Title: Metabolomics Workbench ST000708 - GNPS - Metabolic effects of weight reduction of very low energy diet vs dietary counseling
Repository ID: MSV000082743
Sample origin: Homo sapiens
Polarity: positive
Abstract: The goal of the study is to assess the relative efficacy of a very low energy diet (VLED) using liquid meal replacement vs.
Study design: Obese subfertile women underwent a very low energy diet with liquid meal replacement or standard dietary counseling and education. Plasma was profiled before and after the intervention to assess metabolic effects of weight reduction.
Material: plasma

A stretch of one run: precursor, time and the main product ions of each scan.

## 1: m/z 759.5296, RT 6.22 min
86.0970 4
124.9990 12
184.0721 100
184.8564 5
184.9611 6
185.0743 42
497.3416 5
757.1530 21

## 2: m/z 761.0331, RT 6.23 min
124.9998 4
184.0728 100
185.0758 30
186.0767 13

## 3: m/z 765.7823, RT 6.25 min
579.5344 10
580.5371 100
624.5058 23

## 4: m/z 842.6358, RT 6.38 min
184.0727 12
657.5731 17
784.5854 100

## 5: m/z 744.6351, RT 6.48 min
124.9998 5
184.0733 100
185.0762 46
186.0777 21
503.3321 4
504.3340 5
603.5261 16
742.2075 8

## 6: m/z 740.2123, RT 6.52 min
184.0713 22
313.2780 8
599.5058 100
599.5256 24
678.5582 9

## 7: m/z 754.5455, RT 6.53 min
184.0714 11
327.2884 4
581.5403 14
599.5059 6
613.5186 59
695.5148 2
706.4824 3
742.5764 10
743.5764 19
744.5807 9
754.5485 100

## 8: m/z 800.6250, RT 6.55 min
184.0727 15
742.5751 100
800.6196 26

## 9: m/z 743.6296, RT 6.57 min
124.9998 5
184.0731 100
185.0760 33
502.3275 4
503.3317 7
601.5185 5
602.5228 72
741.2056 10

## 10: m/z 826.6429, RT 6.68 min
184.0730 12
768.5885 100
826.6428 25

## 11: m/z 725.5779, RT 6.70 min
203.1786 5
266.2834 5
361.2737 82
362.2773 100
364.2609 61
365.2643 50
484.2825 6
485.2856 10
583.5063 4
584.5113 57
707.5219 9

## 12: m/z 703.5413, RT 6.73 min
267.2866 1
337.2729 7
338.2773 16
339.2816 15
340.2838 7
364.2639 4
365.2653 7
366.2676 8
367.2682 3
462.2922 1
560.5091 2
561.5256 1
562.5236 13
703.5366 100

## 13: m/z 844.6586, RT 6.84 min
184.0731 11
786.5995 100
844.6462 24

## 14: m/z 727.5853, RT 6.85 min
337.2740 98
338.2774 100
363.2893 56
364.2911 84
365.2632 28
390.2766 54
391.2802 56
460.2837 6
461.2861 8
585.5248 5
586.5277 82
709.5358 11

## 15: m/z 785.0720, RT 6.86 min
184.0738 100
185.0782 36
387.2824 38
782.5605 16

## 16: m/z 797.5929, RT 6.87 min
184.0723 100
185.0761 20
186.0775 6
607.5664 9
608.5739 53
625.5189 12
628.5418 15
654.5527 8
655.5566 12
656.5607 21
738.5098 8
749.5103 13
786.6051 83
787.5906 5

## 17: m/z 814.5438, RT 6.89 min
164.0081 2
184.0728 35
185.0766 6
186.0772 3
603.5336 2
629.5542 7
673.5187 26
727.5384 7
727.5591 6
756.5893 14
769.5500 2
771.4876 16
771.5168 3
814.5374 100

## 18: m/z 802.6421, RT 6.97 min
184.0731 15
603.5347 18
744.5888 100

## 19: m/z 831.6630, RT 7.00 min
603.5327 100
744.5579 98
831.6622 66

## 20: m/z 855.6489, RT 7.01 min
341.3010 6
627.5372 83
768.5539 100
797.6266 12
855.6596 60

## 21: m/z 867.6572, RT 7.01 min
341.3085 7
343.1948 5
344.1859 5
627.5395 76
763.4620 5
764.4614 44
768.5536 100
804.9454 4
806.5755 6
807.5092 98
809.6234 9
867.6559 35

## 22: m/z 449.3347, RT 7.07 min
59.0623 78
407.3874 16
449.3343 100

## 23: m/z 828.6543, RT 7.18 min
184.0733 13
629.5487 4
769.5016 5
770.6056 100

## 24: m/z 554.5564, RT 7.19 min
264.2671 26
265.2712 41
266.2744 18
283.2834 5
518.5202 10
536.5291 100

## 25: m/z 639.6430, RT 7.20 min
88.1122 41
264.2666 9
264.2798 7
534.5007 5
534.5288 19
534.5513 11
552.5262 9
639.6373 100

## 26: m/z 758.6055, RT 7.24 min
184.0733 100
617.5490 76
715.5209 11

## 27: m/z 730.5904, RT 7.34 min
337.2720 42
338.2753 63
339.2798 37
392.2916 22
393.2947 34
394.2979 23
462.2890 4
589.5507 100
712.5583 6

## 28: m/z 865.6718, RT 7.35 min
184.0746 6
283.2669 3
387.2869 8
392.2975 9
637.5448 8
721.4771 2
764.6148 3
766.5714 3
778.5746 46
780.5493 9
805.5224 20
805.5555 4
865.6625 100

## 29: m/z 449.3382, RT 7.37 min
59.0624 34
364.0904 3
393.3750 5
449.3369 100

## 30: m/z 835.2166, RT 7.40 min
184.0800 10
342.0154 11
355.0689 23
371.1116 19
372.1030 8
429.0856 22
446.1182 7
605.5490 12
715.4611 25
748.5659 8
772.5212 8
776.5958 25
803.5980 8
835.2278 100

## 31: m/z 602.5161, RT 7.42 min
88.0767 3
88.1133 71
602.5169 100

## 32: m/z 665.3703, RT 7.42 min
159.0808 5
215.1436 8
264.2692 32
282.2769 4
511.1939 8
518.5097 5
530.5286 9
548.5386 100
566.5500 33
567.2642 38
605.3108 11
623.3201 27
665.3732 30

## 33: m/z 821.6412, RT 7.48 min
638.5829 11
762.5773 19
821.6500 100

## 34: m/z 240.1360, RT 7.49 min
85.0404 49
127.0867 59
138.0669 4
149.0210 4
157.9720 3
180.9671 4
198.0851 9
198.1269 6
223.1251 9
240.1355 100

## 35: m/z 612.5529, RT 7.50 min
339.2968 12
341.2942 12
449.2315 3
549.5414 10
567.5468 5
577.5103 42
577.5470 4
595.5071 7
612.5472 100

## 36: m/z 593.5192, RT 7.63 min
263.2513 12
313.2748 41
337.2700 45
339.2860 7
339.3078 7
575.5064 100

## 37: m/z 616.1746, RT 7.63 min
498.1464 3
557.1625 12
557.1954 1
557.2063 3
616.1771 100

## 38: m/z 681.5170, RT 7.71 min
496.2680 10
552.3293 14
608.3934 24
664.4570 100

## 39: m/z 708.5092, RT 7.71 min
495.2666 11
551.3271 14
551.3474 5
607.3701 3
607.3901 20
663.4087 9
663.4481 54
667.2563 3
708.5024 100

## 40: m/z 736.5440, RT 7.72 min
74.0981 8
179.0021 3
431.2804 7
676.4628 5
683.5736 5
701.5721 11
718.5955 3
719.5493 5
719.5947 5
736.5463 100

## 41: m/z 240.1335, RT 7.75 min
85.0382 39
85.0455 10
127.0854 58
149.0220 4
163.0783 5
198.0927 19
240.1316 100

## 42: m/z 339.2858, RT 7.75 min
60.0617 6
97.0691 5
98.9741 5
98.9821 5
102.1404 3
114.9630 2
121.1038 5
158.9905 12
159.0027 8
227.0930 7
256.9599 10
278.9680 8
279.0599 3
339.2899 100

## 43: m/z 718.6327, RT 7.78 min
83.0901 3
100.1137 27
184.0708 6
313.2736 5
319.1924 2
320.1857 6
378.2715 2
392.2917 5
603.5315 24
603.5541 3
658.4661 10
718.6351 100

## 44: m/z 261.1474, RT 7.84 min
98.9748 100
99.9792 29
140.0017 22
140.9629 9
141.0034 18
141.0396 9
158.9983 19
159.0331 29
159.9966 21
160.0353 20
200.0569 6
201.0635 26
220.0565 13
220.0919 8

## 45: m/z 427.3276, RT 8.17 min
118.9213 6
136.9258 7
139.1142 2
162.9479 36
185.1139 3
185.1223 14
222.0219 11
264.2622 14
264.2735 15
385.2049 6
410.2893 4
418.3157 6
418.3307 36
427.3276 100

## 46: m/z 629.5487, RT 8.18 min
135.1118 2
203.1807 2
262.2570 2
263.2660 2
264.2658 8
264.2815 2
265.2766 3
287.2393 4
317.1331 2
317.1438 7
377.2668 4
611.5120 4
611.5533 6
629.5497 100

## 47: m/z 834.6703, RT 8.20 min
184.0702 1
346.0259 1
361.2641 2
387.2943 1
389.3097 1
474.3786 5
535.3806 1
605.5287 2
614.6302 1
693.5960 1
778.5850 3
794.5977 3
805.1419 1
834.6725 100

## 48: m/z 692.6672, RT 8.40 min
280.2634 39
315.2818 15
341.3000 36
342.3126 33
343.3101 31
389.3072 25
390.3116 34
391.3143 23
577.5217 76
593.5840 14
657.5692 58
674.6381 19
674.6545 20
675.5785 100

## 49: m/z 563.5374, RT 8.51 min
88.1098 6
97.1014 2
563.5394 100

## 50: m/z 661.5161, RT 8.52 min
389.2957 3
389.3110 1
661.5249 100

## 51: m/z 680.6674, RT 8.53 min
59.0634 7
381.2928 7
381.3121 10
383.3190 55
407.3141 67
409.3351 9
439.2132 10
495.2674 18
551.3320 26
575.5043 84
607.3889 22
663.4548 100
663.5728 5
680.6608 53

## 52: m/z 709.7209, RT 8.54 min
88.1125 24
236.2250 3
264.2674 2
604.5996 15
604.6194 9
619.5037 31
627.5431 6
650.1597 2
709.7241 100

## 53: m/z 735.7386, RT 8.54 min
88.1122 19
184.0717 1
264.2714 3
551.7831 1
630.6176 11
648.6511 3
735.7329 100

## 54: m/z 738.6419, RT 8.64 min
88.1132 13
507.3814 4
619.5071 100
703.5728 4
738.6390 92

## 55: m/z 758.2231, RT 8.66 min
147.0649 2
184.0716 2
207.0311 2
221.0835 3
267.0000 1
281.0508 16
295.1032 1
326.9667 2
341.0182 7
355.0701 5
415.0359 5
429.0889 8
503.1079 11
758.2213 100

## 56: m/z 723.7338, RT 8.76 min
88.1126 23
264.2689 3
451.2265 1
580.3528 4
603.5500 2
608.5601 3
618.6136 15
619.5301 1
625.5112 1
636.6186 7
663.4484 10
663.4835 4
706.5054 11
723.7339 100

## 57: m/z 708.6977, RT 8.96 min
59.0624 10
409.3336 10
411.3480 10
435.3466 13
437.3629 1
463.3776 1
491.4060 1
521.4575 1
547.4734 1
575.5044 16
603.5343 6
632.6290 3
673.6045 1
708.6968 100

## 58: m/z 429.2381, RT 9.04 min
88.1115 6
102.1295 7
165.0899 11
165.1048 4
308.9584 3
324.9891 6
328.1825 3
341.0107 5
341.0254 6
368.9880 9
369.0452 4
369.1356 4
383.3288 18
429.2390 100

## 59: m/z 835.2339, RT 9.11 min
221.0850 3
281.0476 2
282.0504 2
343.0154 2
355.0667 7
356.0739 6
357.0652 7
358.0678 3
418.0353 2
430.0957 2
601.5181 17
601.5734 2
602.5215 3
835.2375 100

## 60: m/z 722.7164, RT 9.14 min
59.0630 8
423.3436 4
425.3613 6
449.3628 4
463.3841 2
479.4026 3
521.4644 3
561.4801 2
575.5002 3
603.5389 3
607.5624 5
623.6594 4
705.5173 2
722.7125 100

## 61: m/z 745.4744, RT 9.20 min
88.1116 22
184.0731 8
272.9230 11
407.3288 8
599.5020 51
600.4969 6
600.5250 7
601.5154 58
603.5410 4
604.5344 35
627.1863 6
630.5587 11
667.4680 6
745.4735 100

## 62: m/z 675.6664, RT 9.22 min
360.3523 61
640.6287 100
675.6665 19

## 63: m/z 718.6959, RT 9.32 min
59.0623 8
59.0724 4
60.0820 2
184.0750 6
341.3020 1
347.2990 1
603.5247 20
603.5492 16
640.6365 14
641.6407 5
701.5142 6
701.5563 8
701.5856 2
718.7029 100

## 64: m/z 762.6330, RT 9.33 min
463.3794 28
465.3943 71
467.4157 4
489.3940 8
491.4117 27
517.4268 12
519.4399 22
545.4568 29
547.4738 12
573.4881 27
575.5048 12
601.5171 34
680.6213 100
745.6368 12

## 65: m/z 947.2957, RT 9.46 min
59.0631 3
887.1620 1
947.2816 100

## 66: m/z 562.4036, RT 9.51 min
88.1129 40
527.3903 5
562.4048 100

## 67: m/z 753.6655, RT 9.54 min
353.2113 12
354.2167 7
362.2807 5
409.2728 4
410.2780 11
481.4522 5
568.4634 5
612.5593 4
623.5049 21
624.5046 72
679.5569 16
680.5652 100
736.6345 57
753.6595 77

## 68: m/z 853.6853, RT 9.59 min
59.0704 4
532.4495 4
580.5080 5
597.4666 3
766.6085 3
770.6389 10
771.6341 51
793.9910 4
802.6287 7
809.5957 13
818.6580 15
818.6852 21
836.6789 5
853.6751 100

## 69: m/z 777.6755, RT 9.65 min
477.4007 4
479.4151 8
480.4138 7
521.4415 4
522.4661 4
538.5043 3
548.4792 9
576.5023 7
604.5436 4
743.6250 7
759.7283 4
760.6817 4
769.6329 4
777.6788 100

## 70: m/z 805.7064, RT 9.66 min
59.0633 12
413.2592 4
414.2651 35
415.2732 15
491.4087 5
599.4914 11
601.5276 3
723.6696 4
745.6027 3
745.6335 5
787.5966 3
787.6521 8
788.6348 3
805.6962 100

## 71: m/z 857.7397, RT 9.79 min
59.0610 3
545.4535 2
762.4886 2
762.5237 7
772.6406 4
774.5213 2
774.5564 3
792.5405 5
792.5637 6
821.6380 2
821.6785 2
822.5688 2
840.6949 3
857.7318 100

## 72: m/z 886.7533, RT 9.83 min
88.1123 4
100.1147 1
341.2990 2
575.5002 15
577.5189 23
577.5810 1
601.5146 2
627.5483 3
847.6761 1
851.6884 3
869.6669 1
869.7171 8
886.7629 100

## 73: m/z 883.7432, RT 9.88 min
798.6624 72
883.7401 100

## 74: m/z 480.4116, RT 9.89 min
88.1131 100
89.1145 27
90.1248 5

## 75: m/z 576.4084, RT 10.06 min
89.0596 4
121.0598 4
133.0835 8
277.2134 6
559.3715 28
559.4027 8
576.4064 100

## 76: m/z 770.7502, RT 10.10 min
468.4109 10
469.4161 10
495.4354 34
496.4443 100
497.4456 96
523.4732 13
524.4729 42
525.4770 55
551.5036 10
552.5032 41
553.5089 73
581.5366 7

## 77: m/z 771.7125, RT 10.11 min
495.4330 3
496.4445 17
497.4446 30
498.4497 21
524.4772 5
525.4761 12
526.4775 14
551.4716 2
552.4992 5
553.5076 16
554.4912 4
554.5186 11
582.5523 3
771.7095 100

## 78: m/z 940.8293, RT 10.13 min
88.1130 11
100.1161 1
599.5017 1
603.5276 2
605.5461 1
621.4837 1
629.5422 1
631.5571 1
901.7258 3
923.7365 1
923.7585 2
937.8389 1
940.8214 100

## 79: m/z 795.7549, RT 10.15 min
493.4237 6
494.4287 8
495.4401 46
496.4431 77
521.4565 51
522.4592 100
523.4706 20
524.4750 38
549.4869 24
550.4902 54
551.5005 10
552.5045 23
577.5175 27
578.5211 77

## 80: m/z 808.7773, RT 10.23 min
495.4395 5
507.4404 4
509.4558 100
521.4570 18
523.4706 30
535.4716 90
537.4856 38
549.4874 75
551.5029 5
563.5020 81
565.5218 5
577.5193 39
591.5349 16

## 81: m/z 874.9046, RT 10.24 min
573.4845 10
574.4904 28
575.4982 60
576.5048 94
577.5082 100
578.5208 13
579.5229 13
599.5021 18
600.5052 58
601.5092 76
602.5206 17
603.5233 22
839.7358 9
857.7481 78

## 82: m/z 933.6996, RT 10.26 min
102.1304 4
601.5200 7
602.5236 4
851.7061 100
933.7062 39

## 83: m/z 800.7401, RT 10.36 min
497.4474 4
498.4516 4
524.4711 9
525.4779 19
526.4816 29
527.4840 19
552.4941 3
552.5182 2
553.5065 9
554.5164 17
555.5063 10
555.5315 3
798.2086 3
800.7512 100

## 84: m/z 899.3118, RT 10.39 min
287.2366 11
313.2654 20
551.5012 36
552.5030 33
577.5176 100
578.5196 97
599.5009 29
600.5013 35
601.5185 13
602.5204 14
625.5177 70
626.5209 88
881.7551 19
882.7613 73

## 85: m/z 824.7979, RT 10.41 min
522.4575 10
523.4698 28
524.4744 60
525.4796 61
549.4866 23
550.4901 80
551.4970 100
552.5047 26
553.5111 29
577.5192 11
578.5206 46
579.5245 64
581.5406 5
607.5615 7

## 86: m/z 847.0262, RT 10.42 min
545.4633 5
547.4712 40
549.4880 93
551.5029 46
551.5265 15
573.4767 51
575.5123 100
577.5132 15
579.5330 28
601.5244 5
603.5369 20
827.7123 9
829.7073 9
829.7472 18

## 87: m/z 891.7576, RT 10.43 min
59.0616 9
263.2462 8
265.2474 6
319.2666 7
549.4913 11
551.5033 14
575.5011 100
577.5153 92
601.5126 92
603.5283 40
839.7584 9
857.7601 39
874.7801 41
874.8262 8

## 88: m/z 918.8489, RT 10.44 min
88.1132 9
612.8857 8
613.8905 100
614.8942 89
615.8969 6
918.8464 37

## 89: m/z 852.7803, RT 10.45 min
550.5066 3
551.4995 7
552.5057 8
553.5092 11
554.5112 12
555.5172 8
576.4980 6
577.5079 15
578.5198 19
579.5192 14
580.5388 3
581.5344 3
607.5475 3
852.7797 100

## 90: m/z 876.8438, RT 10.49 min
574.4910 12
575.5011 36
576.5070 78
577.5128 100
578.5229 74
579.5262 81
580.5374 9
581.5403 10
601.5166 20
602.5229 70
603.5269 89
604.5365 8
605.5409 9
859.7664 36

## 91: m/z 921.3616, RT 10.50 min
613.8856 15
614.8954 52
615.8984 89
616.8984 100
632.8491 6
918.3504 7
